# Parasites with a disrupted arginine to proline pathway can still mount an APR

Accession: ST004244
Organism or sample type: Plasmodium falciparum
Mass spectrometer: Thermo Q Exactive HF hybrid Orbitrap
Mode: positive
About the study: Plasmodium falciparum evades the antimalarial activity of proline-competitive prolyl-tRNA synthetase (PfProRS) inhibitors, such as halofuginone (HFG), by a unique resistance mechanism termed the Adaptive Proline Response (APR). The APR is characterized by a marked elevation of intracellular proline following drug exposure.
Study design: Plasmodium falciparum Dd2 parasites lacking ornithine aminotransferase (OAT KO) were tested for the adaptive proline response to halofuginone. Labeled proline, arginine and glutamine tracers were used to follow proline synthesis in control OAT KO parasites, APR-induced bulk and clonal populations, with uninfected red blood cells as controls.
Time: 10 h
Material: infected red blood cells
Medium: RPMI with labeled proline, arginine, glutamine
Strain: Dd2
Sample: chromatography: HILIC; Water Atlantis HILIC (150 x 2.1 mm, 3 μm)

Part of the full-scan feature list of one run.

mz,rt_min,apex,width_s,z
294.198,9.33,1.0e7,4,1
144.102,9.34,2.4e7,2,-
125.986,9.35,5.1e6,1,-
178.122,9.36,6.2e6,5,1
177.119,9.37,1.3e8,4,1
186.222,9.37,1.1e7,8,-
353.231,9.37,4.4e6,3,1
144.102,9.38,4.0e8,3,1
132.102,9.38,4.6e6,3,1
214.089,9.38,3.1e7,10,-
145.105,9.38,3.1e7,1,-
320.213,9.39,2.0e7,6,-
144.102,9.41,4.4e8,4,1
177.119,9.41,7.3e7,4,-
166.084,9.41,5.9e6,4,-
182.058,9.41,5.0e6,6,-
309.178,9.42,8.0e6,4,1
118.086,9.43,2.1e7,2,-
125.986,9.43,4.6e6,3,-
118.086,9.46,2.1e7,1,-
118.071,9.46,4.7e6,1,-
177.119,9.47,4.8e7,4,-
186.222,9.48,1.1e7,28,-
118.071,9.48,6.7e6,2,1
118.086,9.48,2.1e7,1,1
135.098,9.48,9.4e6,2,1
118.086,9.50,1.9e7,2,-
156.077,9.50,1.0e7,9,-
118.071,9.50,7.8e6,2,1
125.986,9.50,4.1e6,7,-
144.102,9.53,3.4e7,3,-
118.086,9.53,1.4e7,1,-
118.086,9.57,1.3e7,4,1
147.113,9.57,7.1e6,1,-
118.071,9.57,4.7e6,3,-
147.113,9.58,1.1e7,1,-
177.119,9.59,2.4e7,3,1
156.077,9.59,8.9e6,4,1
135.098,9.59,7.2e6,1,-
130.086,9.60,4.5e6,5,1
147.113,9.60,1.5e7,5,1
118.086,9.61,8.7e6,1,-
144.102,9.62,1.5e7,2,-
214.089,9.64,2.8e7,20,-
118.086,9.65,7.2e6,3,-
229.154,9.67,3.7e7,5,1
118.086,9.68,5.8e6,2,-
310.062,9.71,6.1e6,5,1
118.086,9.75,5.2e6,3,-
144.102,9.79,2.1e7,4,1
118.086,9.79,4.1e6,6,-
144.102,9.82,1.6e7,2,-
122.071,9.82,4.5e6,1,-
122.071,9.85,6.5e6,4,1
265.111,9.85,3.8e7,5,1
198.185,9.94,4.6e6,49,-
186.222,9.99,1.1e7,14,1
241.154,10.07,3.0e7,10,-
214.089,10.11,3.3e7,26,-
186.222,10.21,1.2e7,7,-
241.154,10.26,3.0e7,30,1
229.154,10.46,2.3e7,5,1
186.222,10.50,1.2e7,21,-
214.089,10.51,3.1e7,26,1
236.079,10.52,1.0e7,5,1
220.105,10.52,4.9e6,4,1
198.124,10.52,2.8e7,5,1
186.222,10.60,1.1e7,10,-
258.110,10.61,2.0e7,2,1
214.089,10.63,2.9e7,3,-
258.109,10.63,3.7e7,3,1
104.107,10.63,4.2e6,5,1
280.091,10.64,5.3e6,4,1
198.185,10.69,4.7e6,42,-
186.222,10.78,1.1e7,3,1
214.089,10.79,3.1e7,10,-
186.222,10.82,1.2e7,3,1
186.222,10.85,1.1e7,8,-
214.089,10.86,2.7e7,3,-
214.089,10.89,2.8e7,3,-
198.185,10.91,4.6e6,4,-
246.181,11.02,6.0e6,5,1
214.089,11.05,3.1e7,8,-
186.222,11.09,1.1e7,10,1
242.642,11.16,1.9e7,7,2
214.089,11.17,2.9e7,4,-
214.089,11.27,3.2e7,7,-
186.222,11.30,1.1e7,7,-
186.221,11.37,1.1e7,4,-
186.222,11.39,1.1e7,1,-
189.160,11.44,1.5e7,6,-
214.089,11.45,3.1e7,11,-
214.089,11.52,3.2e7,10,-
198.185,11.55,4.6e6,43,-
179.630,11.57,6.9e6,2,1
186.222,11.59,1.2e7,12,-
179.128,11.63,1.1e8,6,2
357.249,11.63,5.1e7,6,1
186.221,11.63,1.3e7,20,1
179.630,11.64,1.8e7,3,1
214.089,11.76,3.1e7,8,-
214.089,11.87,3.0e7,3,-
185.128,11.89,1.6e7,7,2
369.249,11.89,8.4e6,6,1
186.221,11.94,1.2e7,9,-
198.185,11.94,4.7e6,28,-
214.089,11.95,3.4e7,10,-
186.221,12.08,1.1e7,2,-
214.089,12.13,3.3e7,9,-
186.221,12.18,1.2e7,30,-
198.185,12.18,4.7e6,7,-
198.185,12.29,4.4e6,2,-
214.089,12.57,3.7e7,23,-
214.089,12.59,3.1e7,6,-
198.185,12.65,4.7e6,37,-
186.221,12.78,1.2e7,8,1
214.089,12.85,3.5e7,17,-
186.222,12.86,1.2e7,9,-
186.222,12.96,1.2e7,1,-
198.185,12.97,4.5e6,4,-
186.222,13.02,1.3e7,3,-
198.185,13.02,4.6e6,43,-
214.089,13.08,3.9e7,8,-
214.089,13.16,3.9e7,26,-
279.686,13.18,4.5e6,9,2
186.221,13.25,1.2e7,18,1
186.222,13.34,1.2e7,2,1
186.221,13.51,1.3e7,17,-
214.089,13.59,3.7e7,3,-
186.222,13.64,1.3e7,4,1
186.221,13.75,1.3e7,4,1
214.089,13.84,3.9e7,12,-
186.222,13.93,1.4e7,12,-
186.222,13.98,1.4e7,2,-
198.185,13.99,4.4e6,21,-
186.221,14.10,1.4e7,22,1
198.185,14.14,4.6e6,32,-
214.089,14.29,3.5e7,6,-
214.089,14.37,3.8e7,2,-
214.089,14.51,3.8e7,11,-
198.185,14.64,4.5e6,9,1
186.221,14.67,1.4e7,5,1
214.089,14.75,3.6e7,9,-
186.221,14.79,1.3e7,6,-
186.221,14.92,1.4e7,22,-
214.089,15.17,3.8e7,7,-
186.221,15.24,1.3e7,11,1
214.089,15.29,3.7e7,9,-
186.221,15.37,1.3e7,3,-
214.089,15.45,3.9e7,13,-
206.152,15.46,5.5e6,17,2
186.221,15.51,1.3e7,21,1
214.089,15.69,3.7e7,13,-
186.221,15.80,1.3e7,3,1
214.089,15.83,3.6e7,6,-
